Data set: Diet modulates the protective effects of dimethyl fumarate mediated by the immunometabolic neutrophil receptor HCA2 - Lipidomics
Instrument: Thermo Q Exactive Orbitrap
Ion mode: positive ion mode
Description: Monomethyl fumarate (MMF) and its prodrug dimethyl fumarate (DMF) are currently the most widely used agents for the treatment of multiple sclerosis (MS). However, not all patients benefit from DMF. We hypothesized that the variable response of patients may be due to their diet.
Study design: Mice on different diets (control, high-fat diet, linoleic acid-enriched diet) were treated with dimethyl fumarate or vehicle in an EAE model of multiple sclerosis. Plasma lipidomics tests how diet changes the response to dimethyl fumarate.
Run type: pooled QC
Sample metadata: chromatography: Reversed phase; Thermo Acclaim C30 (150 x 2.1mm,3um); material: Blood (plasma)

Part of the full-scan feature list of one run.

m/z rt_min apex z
639.497 12.19 2.2e6 1
691.529 12.19 1.6e6 1
629.551 12.19 1.1e6 1
653.551 12.19 1.1e6 1
908.624 12.19 9.9e5 1
913.578 12.19 9.7e5 -
935.563 12.19 6.9e5 1
634.541 12.19 6.2e5 -
686.573 12.19 5.1e5 1
900.571 12.19 5.0e5 -
724.527 12.19 4.7e5 1
669.546 12.19 4.0e5 -
1635.147 12.19 3.8e5 -
746.514 12.19 3.2e5 -
617.515 12.19 3.1e5 -
847.639 12.19 2.5e5 -
709.515 12.19 2.3e5 -
599.504 12.19 2.3e5 -
589.481 12.24 5.2e6 1
637.556 12.24 3.4e6 1
800.561 12.24 2.6e6 1
770.570 12.24 2.4e6 1
702.545 12.24 1.7e6 1
822.541 12.24 1.6e6 1
549.488 12.24 8.7e5 1
890.527 12.24 6.3e5 -
1451.107 12.24 4.9e5 1
792.553 12.24 4.8e5 1
584.526 12.24 4.2e5 1
958.515 12.24 4.1e5 -
1003.551 12.24 2.4e5 -
1614.171 12.24 2.1e5 -
822.637 12.27 9.0e6 1
958.691 12.27 4.3e6 1
660.557 12.27 4.0e6 1
844.619 12.27 2.1e6 1
643.531 12.27 1.7e6 1
681.486 12.27 1.0e6 -
625.520 12.27 9.7e5 1
589.556 12.27 9.2e5 1
980.673 12.27 6.4e5 -
1411.113 12.27 5.0e5 1
853.608 12.27 2.5e5 -
1385.096 12.27 2.3e5 -
890.586 12.32 3.9e6 1
792.589 12.32 1.2e6 1
886.591 12.32 1.1e6 1
1465.123 12.32 1.0e6 1
958.574 12.32 6.8e5 1
339.289 12.32 3.8e5 -
770.606 12.38 6.9e6 1
615.496 12.38 3.9e6 1
774.542 12.38 3.0e6 1
928.601 12.38 1.9e6 1
796.524 12.38 1.1e6 1
838.567 12.38 1.1e6 -
1477.123 12.38 1.1e6 1
774.930 12.38 1.0e6 2
1574.146 12.38 5.9e5 -
796.544 12.38 5.8e5 -
1453.118 12.38 4.5e5 1
976.736 12.38 3.3e5 -
984.706 12.42 4.0e6 1
1564.167 12.42 3.4e6 1
611.540 12.42 2.3e6 1
1464.893 12.42 1.5e6 1
1586.144 12.42 1.4e6 1
1552.170 12.42 1.4e6 1
605.550 12.42 1.2e6 1
1427.105 12.42 1.2e6 1
1526.865 12.42 1.2e6 1
1590.181 12.42 1.1e6 1
1608.128 12.42 1.1e6 1
1797.315 12.42 8.0e5 -
1922.684 12.42 7.4e5 -
1598.221 12.42 7.3e5 -
828.598 12.42 7.0e5 2
1638.248 12.42 6.9e5 1
1818.292 12.42 6.3e5 -
801.698 12.42 6.2e5 -
1516.880 12.42 5.8e5 -
897.680 12.42 3.4e5 -
872.614 12.42 2.2e5 -
1624.225 12.49 7.0e6 1
1612.230 12.49 2.6e6 1
1634.216 12.49 2.2e6 1
1672.225 12.49 1.8e6 1
813.700 12.49 1.7e6 -
1180.733 12.49 1.4e6 2
1608.230 12.49 1.1e6 1
1630.215 12.49 8.7e5 1
1234.406 12.49 8.2e5 2
1575.547 12.49 7.3e5 2
1240.403 12.49 7.2e5 2
2294.507 12.49 6.9e5 1
1621.192 12.49 6.6e5 -
1587.039 12.49 6.2e5 2
1169.744 12.49 5.7e5 2
1197.981 12.49 5.3e5 1
824.108 12.49 5.0e5 -
1589.053 12.49 4.5e5 -
848.107 12.49 3.9e5 -
1540.166 12.49 2.6e5 -
902.586 12.54 1.1e7 1
766.611 12.54 6.1e6 1
1646.207 12.54 6.0e6 1
850.572 12.54 2.4e6 1
1187.961 12.54 2.3e6 1
970.573 12.54 1.6e6 1
835.098 12.54 1.4e6 -
383.315 12.54 1.3e6 -
621.449 12.54 9.6e5 -
871.668 12.54 8.6e5 1
892.557 12.54 7.6e5 -
1228.402 12.54 7.6e5 2
888.648 12.54 5.0e5 1
1595.861 12.54 4.2e5 -
890.663 12.54 3.6e5 -
848.651 12.59 6.8e6 1
870.635 12.59 1.2e6 1
807.635 12.65 1.1e7 1
862.630 12.65 7.1e6 1
934.690 12.65 2.5e6 -
884.616 12.65 1.1e6 1
875.624 12.65 9.9e5 -
1281.831 12.65 3.3e5 -
615.496 12.70 7.8e6 -
781.621 12.70 6.6e6 1
794.603 12.70 5.1e6 1
852.570 12.70 3.7e6 -
1279.827 12.70 7.3e5 -
1403.105 12.74 5.4e6 1
575.503 12.74 3.9e6 1
610.541 12.74 3.5e6 -
1622.202 12.74 2.9e6 1
821.622 12.74 2.1e6 -
716.596 12.74 1.6e6 1
805.630 12.74 1.2e6 -
1546.181 12.74 1.0e6 1
1438.878 12.74 7.3e5 -
728.560 12.81 7.4e6 1
1572.191 12.81 7.0e6 1
1429.121 12.81 4.8e6 1
1585.701 12.81 3.8e6 -
1626.232 12.81 3.6e6 1
1561.235 12.81 3.2e6 -
1584.220 12.81 2.8e6 1
1191.393 12.81 2.8e6 2
1217.911 12.81 2.5e6 1
960.707 12.81 1.8e6 -
1582.211 12.81 1.7e6 1
641.512 12.81 1.6e6 1
1548.263 12.81 1.6e6 -
1218.413 12.81 1.3e6 -
1596.184 12.81 1.2e6 1
1539.039 12.81 1.1e6 -
847.664 12.81 1.1e6 -
810.519 12.81 1.0e6 -
1597.714 12.81 9.9e5 -
1606.199 12.81 8.8e5 1
828.578 12.81 7.7e5 -
639.572 12.81 6.1e5 -
754.574 12.87 1.0e7 1
636.556 12.87 8.4e6 1
601.518 12.87 7.7e6 1
2385.816 12.87 7.0e6 1
1542.182 12.87 6.5e6 1
850.630 12.87 6.4e6 1
2386.316 12.87 6.2e6 2
1992.012 12.87 5.9e6 2
1587.216 12.87 4.8e6 2
1193.412 12.87 4.6e6 2
1981.517 12.87 4.2e6 1
1981.015 12.87 3.9e6 -
2006.032 12.87 3.8e6 -
1516.166 12.87 3.5e6 1
799.606 12.87 3.5e6 2
613.556 12.87 3.1e6 -
2026.002 12.87 2.3e6 2
2364.834 12.87 2.1e6 -
2006.530 12.87 2.0e6 -
1590.224 12.87 1.2e6 -
1620.197 12.87 9.5e5 -
2060.503 12.87 8.9e5 -
1568.182 12.87 8.0e5 -
826.631 12.93 9.0e6 1
1603.685 12.93 3.8e6 -
2398.338 12.93 3.5e6 -
2398.840 12.93 3.4e6 -
788.736 12.93 3.0e6 -
1632.200 12.93 2.7e6 2
770.570 12.93 2.3e6 -
990.704 12.93 2.2e6 -
2003.527 12.93 2.1e6 2
2038.034 12.93 2.0e6 1
788.477 12.93 1.9e6 -
1243.373 12.93 1.8e6 2
2039.531 12.93 1.8e6 -
2420.814 12.93 1.7e6 -
2389.834 12.93 1.3e6 -
789.206 12.93 1.3e6 -
788.845 12.93 1.3e6 -
751.526 12.93 1.2e6 1
1744.138 12.93 1.2e6 1
1628.188 12.93 1.1e6 2
2033.522 12.93 1.0e6 -
2021.491 12.93 1.0e6 1
1639.702 12.93 9.7e5 -
1570.187 12.93 9.3e5 -
2455.798 12.93 9.2e5 -
1991.515 12.93 7.9e5 -
872.567 12.93 6.2e5 -
874.670 12.93 5.2e5 -
1621.261 12.98 1.1e7 1
1215.930 12.98 4.9e6 2
1609.736 12.98 3.5e6 2
1641.197 12.98 1.6e6 1
1639.210 12.98 1.5e6 -
742.609 12.98 1.5e6 1
1641.705 12.98 1.5e6 -
1678.224 12.98 1.4e6 -
822.124 12.98 1.4e6 -
1643.725 12.98 1.1e6 2
1678.724 12.98 9.2e5 -
1653.247 12.98 7.8e5 -
1666.194 13.04 6.2e6 1
826.571 13.04 4.1e6 1
811.100 13.04 3.6e6 1
1238.398 13.04 3.4e6 2
1689.246 13.04 1.7e6 1
1250.930 13.04 1.3e6 2
1666.695 13.04 1.3e6 1
1272.391 13.04 1.3e6 2
1233.882 13.04 1.0e6 -
1734.180 13.04 9.7e5 1
1247.395 13.04 9.1e5 2
1306.888 13.04 8.9e5 2
1245.907 13.04 6.0e5 -
864.648 13.09 8.3e6 1
946.574 13.09 3.0e6 1
901.637 13.09 1.9e6 1
895.577 13.09 1.9e6 1
868.556 13.09 1.7e6 1
892.602 13.09 1.4e6 1
960.592 13.09 6.6e5 -
734.606 13.09 5.7e5 1
845.092 13.09 5.0e5 -
1014.562 13.13 1.5e6 -
1592.246 13.13 1.2e6 -
886.628 13.13 1.2e6 1
1479.138 13.13 1.1e6 -
984.707 13.13 1.1e6 -
686.573 13.13 8.0e5 -
1594.254 13.13 7.4e5 1
823.604 13.13 7.2e5 2
1082.548 13.13 7.0e5 -
1675.239 13.13 4.2e5 -
803.662 13.13 4.0e5 -
876.571 13.13 2.9e5 -
804.631 13.20 2.0e6 1
929.733 13.20 1.4e6 1
764.641 13.20 1.3e6 1
1482.905 13.20 1.2e6 1
691.529 13.20 1.0e6 1
782.654 13.20 8.6e5 1
1504.888 13.20 8.3e5 1
1189.791 13.20 7.3e5 -
1649.216 13.20 7.1e5 1
1499.932 13.20 6.4e5 1
1167.811 13.20 5.4e5 -
1693.208 13.20 4.6e5 -
663.572 13.20 4.0e5 -
753.615 13.20 3.9e5 1
858.600 13.20 3.6e5 -
1619.260 13.20 3.1e5 -
1028.578 13.20 2.8e5 -
1455.132 13.20 2.6e5 1
1037.611 13.20 2.2e5 -
822.636 13.25 9.3e6 1
730.576 13.25 6.0e6 1
698.256 13.25 2.7e6 1
589.556 13.25 2.1e6 1
752.558 13.25 1.2e6 1
1628.252 13.25 8.6e5 1
968.711 13.25 7.9e5 -
848.614 13.25 7.4e5 -
921.593 13.25 6.6e5 1
894.569 13.25 6.5e5 -
973.594 13.25 6.0e5 -
1518.184 13.25 5.8e5 1
1010.721 13.25 3.7e5 -
918.618 13.25 3.5e5 -
873.682 13.25 3.5e5 -
884.575 13.25 3.0e5 -
804.553 13.25 2.8e5 -
813.118 13.25 2.5e5 -
570.548 13.30 1.2e7 1
860.614 13.30 8.7e6 1
1398.150 13.30 6.6e6 1
605.585 13.30 6.3e6 1
904.602 13.30 5.4e6 1
778.577 13.30 4.5e6 1
1424.165 13.30 3.6e6 1
778.619 13.30 3.5e6 1
844.619 13.30 2.2e6 1
738.625 13.30 2.1e6 1
875.624 13.30 1.7e6 1
756.636 13.30 1.4e6 -
1395.187 13.30 1.4e6 -
852.589 13.30 1.1e6 1
928.602 13.30 1.1e6 1
990.704 13.30 1.0e6 1
832.582 13.30 9.8e5 1
800.558 13.30 7.5e5 -
576.571 13.30 7.0e5 -
780.554 13.30 6.5e5 1
678.528 13.30 6.2e5 1
943.612 13.30 5.0e5 -
637.557 13.30 4.7e5 -
760.621 13.30 4.4e5 1
818.603 13.30 3.7e5 1
734.570 13.30 3.5e5 -
795.610 13.30 3.3e5 -
822.540 13.30 3.0e5 -
774.601 13.30 2.8e5 -
1011.600 13.30 2.4e5 -
798.638 13.35 5.0e6 1
609.534 13.35 3.2e6 -
1197.087 13.35 1.6e6 -
780.628 13.35 1.5e6 -
626.514 13.35 1.5e6 1
820.619 13.35 1.3e6 1
569.542 13.35 7.5e5 -
837.683 13.35 6.8e5 -
346.333 13.35 6.5e5 -
299.258 13.35 6.0e5 -
790.534 13.35 5.3e5 -
746.571 13.40 5.0e6 1
605.551 13.40 2.2e6 1
890.665 13.40 1.1e6 1
667.528 13.40 1.1e6 1
768.553 13.40 1.1e6 1
790.542 13.40 4.7e5 -
858.522 13.40 3.0e5 -
603.497 13.40 2.5e5 -
901.688 13.40 2.4e5 -
926.511 13.40 2.3e5 -
942.697 13.45 1.8e6 1
1470.907 13.45 8.0e5 1
1492.890 13.45 4.8e5 1
1487.934 13.45 3.6e5 1
1458.907 13.45 3.2e5 1
964.679 13.45 3.1e5 -
792.591 13.45 2.9e5 1
662.574 13.45 2.8e5 -
857.639 13.45 2.1e5 -
830.649 13.50 5.6e6 1
824.652 13.50 5.1e6 1
808.669 13.50 1.3e6 1
790.657 13.50 1.3e6 1
628.604 13.50 8.9e5 1
641.588 13.50 6.4e5 1
1337.869 13.50 3.9e5 1
1618.257 13.50 2.9e5 -
1359.850 13.50 2.9e5 1
1518.905 13.50 2.7e5 1
1475.933 13.50 2.2e5 1
850.669 13.53 1.7e6 -
548.505 13.53 3.8e5 1
1496.924 13.53 3.4e5 1
629.513 13.53 3.3e5 1
894.639 13.53 2.6e5 1
872.654 13.57 1.7e6 1
553.460 13.57 4.0e5 1
569.434 13.57 2.3e5 -
766.573 13.61 3.8e5 1
619.492 13.61 2.7e5 1
765.562 13.63 4.8e5 -
1108.567 13.63 4.6e5 1
990.747 13.63 3.1e5 1
806.609 13.63 2.2e5 -
565.568 13.66 2.3e6 1
587.550 13.66 1.4e6 1
972.591 13.66 8.9e5 -
852.648 13.66 6.8e5 1
761.655 13.66 5.9e5 1
1040.579 13.66 5.2e5 1
881.640 13.66 4.5e5 1
886.595 13.66 4.1e5 1
864.612 13.66 3.3e5 -
718.576 13.66 3.0e5 1
908.577 13.66 2.9e5 1
665.588 13.71 8.7e5 1
810.638 13.71 7.3e5 -
848.613 13.71 2.9e5 -
796.587 13.71 2.5e5 1
831.695 13.74 2.5e6 1
826.631 13.74 2.1e6 1
639.572 13.74 6.5e5 1
730.612 13.74 2.6e5 1
